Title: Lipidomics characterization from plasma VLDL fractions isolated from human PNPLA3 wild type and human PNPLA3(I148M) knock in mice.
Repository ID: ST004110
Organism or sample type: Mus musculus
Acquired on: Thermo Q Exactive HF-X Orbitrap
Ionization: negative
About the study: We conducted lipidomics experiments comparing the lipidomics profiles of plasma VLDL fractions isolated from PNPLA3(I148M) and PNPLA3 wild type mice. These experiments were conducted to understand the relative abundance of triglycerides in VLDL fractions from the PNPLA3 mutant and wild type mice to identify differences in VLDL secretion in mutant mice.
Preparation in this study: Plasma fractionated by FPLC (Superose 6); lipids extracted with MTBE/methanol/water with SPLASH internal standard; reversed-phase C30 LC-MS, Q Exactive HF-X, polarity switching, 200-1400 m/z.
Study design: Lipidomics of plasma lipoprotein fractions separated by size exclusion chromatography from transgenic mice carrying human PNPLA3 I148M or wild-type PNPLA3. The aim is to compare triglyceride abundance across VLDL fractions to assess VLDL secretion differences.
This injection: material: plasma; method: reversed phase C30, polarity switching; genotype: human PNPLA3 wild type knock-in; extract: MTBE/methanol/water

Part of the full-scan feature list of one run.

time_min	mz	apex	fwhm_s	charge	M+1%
24.20	506.8718	8.8e4	12	-	-
24.20	579.5727	8.3e4	11	-	-
24.20	585.5351	7.2e4	9	-	-
24.21	249.1193	1.0e5	25	-	-
24.21	427.1564	9.2e4	7	-	-
24.21	237.0875	8.5e4	10	-	-
24.21	383.3534	7.6e4	4	-	-
24.21	285.9673	7.6e4	4	-	-
24.21	430.9744	6.7e4	10	-	-
24.23	384.0836	1.4e5	20	-	-
24.23	762.6026	1.2e5	14	-	-
24.23	315.1422	8.1e4	17	-	-
24.23	539.5055	7.8e4	17	-	-
24.23	507.8762	7.7e4	13	-	-
24.24	378.9186	9.9e4	26	-	-
24.24	276.1038	7.2e4	9	-	-
24.26	500.7852	1.3e5	5	-	-
24.26	247.7946	8.4e4	17	-	-
24.27	286.1162	1.0e5	14	-	-
24.27	221.1543	9.7e4	16	-	-
24.27	586.8377	9.5e4	17	-	-
24.28	492.8564	9.5e4	11	-	-
24.28	586.9044	9.1e4	10	-	-
24.28	264.9343	8.1e4	4	-	-
24.28	229.9158	7.4e4	5	-	-
24.30	498.7849	1.6e5	18	-	-
24.30	348.8699	1.5e5	27	-	-
24.30	248.8283	1.3e5	38	-	-
24.30	608.8466	7.9e4	8	-	-
24.30	568.8904	7.7e4	6	-	-
24.30	201.1494	6.1e4	10	-	-
24.31	439.8889	8.8e4	27	-	-
24.31	342.0531	7.0e4	7	-	-
24.33	250.9644	1.2e5	7	-	-
24.33	719.5869	1.1e5	13	-	-
24.33	243.1026	9.3e4	9	-	-
24.33	269.1400	9.0e4	18	-	-
24.34	468.4506	1.0e5	23	-	-
24.34	556.8710	9.9e4	3	-	-
24.34	763.6046	6.5e4	7	-	-
24.36	521.9145	8.7e4	10	-	-
24.37	243.0603	1.3e5	126	-	-
24.37	262.1239	1.2e5	20	-	-
24.37	426.9852	1.2e5	109	-	-
24.37	250.1602	1.1e5	48	-	-
24.37	486.4234	9.3e4	34	-	-
24.37	229.9375	8.4e4	12	-	-
24.37	584.9056	7.8e4	15	-	-
24.39	383.1185	1.1e5	7	-	-
24.39	247.7947	9.3e4	32	-	-
24.39	510.4973	8.2e4	10	-	-
24.39	402.9850	7.1e4	10	-	-
24.39	212.9876	6.1e4	4	-	-
24.40	863.8433	1.2e5	57	-	-
24.40	421.9428	8.5e4	7	-	-
24.42	539.5052	1.0e5	24	-	-
24.42	247.0940	9.3e4	25	-	-
24.43	257.1255	1.1e5	12	-	-
24.43	253.0890	9.6e4	19	-	-
24.43	308.9161	8.3e4	8	-	-
24.44	570.8898	1.1e5	13	-	-
24.44	298.1162	6.8e4	9	-	-
24.46	230.0414	1.1e5	80	-	-
24.46	294.9533	9.9e4	22	-	-
24.46	333.9385	9.2e4	5	-	-
24.47	385.1345	9.2e4	12	-	-
24.49	248.7304	1.6e5	13	-	-
24.49	919.9059	9.2e4	10	-	-
24.49	264.9344	8.9e4	6	-	-
24.49	213.0991	8.7e4	50	-	-
24.49	227.0927	5.5e4	8	-	-
24.50	891.8734	1.2e5	21	-	-
24.50	736.5854	1.0e5	15	-	-
24.50	225.8969	1.0e5	12	-	-
24.50	221.1543	7.4e4	9	-	-
24.50	618.8675	6.3e4	4	-	-
24.52	507.2076	1.7e5	89	-	-
24.52	250.9807	1.4e5	83	-	-
24.52	557.8344	1.4e5	8	-	-
24.52	484.9550	1.2e5	10	-	-
24.52	565.5570	1.2e5	38	-	-
24.52	304.1265	8.0e4	5	-	-
24.52	458.8947	7.6e4	11	-	-
24.52	229.9159	7.6e4	12	-	-
24.53	427.1563	1.1e5	34	-	-
24.53	744.5985	9.2e4	22	-	-
24.53	836.8163	9.1e4	8	-	-
24.53	593.5884	8.3e4	15	-	-
24.53	453.1361	5.9e4	7	-	-
24.55	258.1214	1.0e5	12	-	-
24.55	276.1037	9.5e4	29	-	-
24.55	383.3534	9.2e4	13	-	-
24.55	920.9529	8.3e4	10	-	-
24.55	301.5254	7.6e4	17	-	-
24.56	838.9490	1.5e5	4	-	-
24.56	471.4044	1.5e5	31	-	-
24.56	522.9110	9.5e4	6	-	-
24.56	840.9467	9.4e4	9	-	-
24.56	457.1670	7.7e4	14	-	-
24.59	544.9669	1.1e5	59	-	-
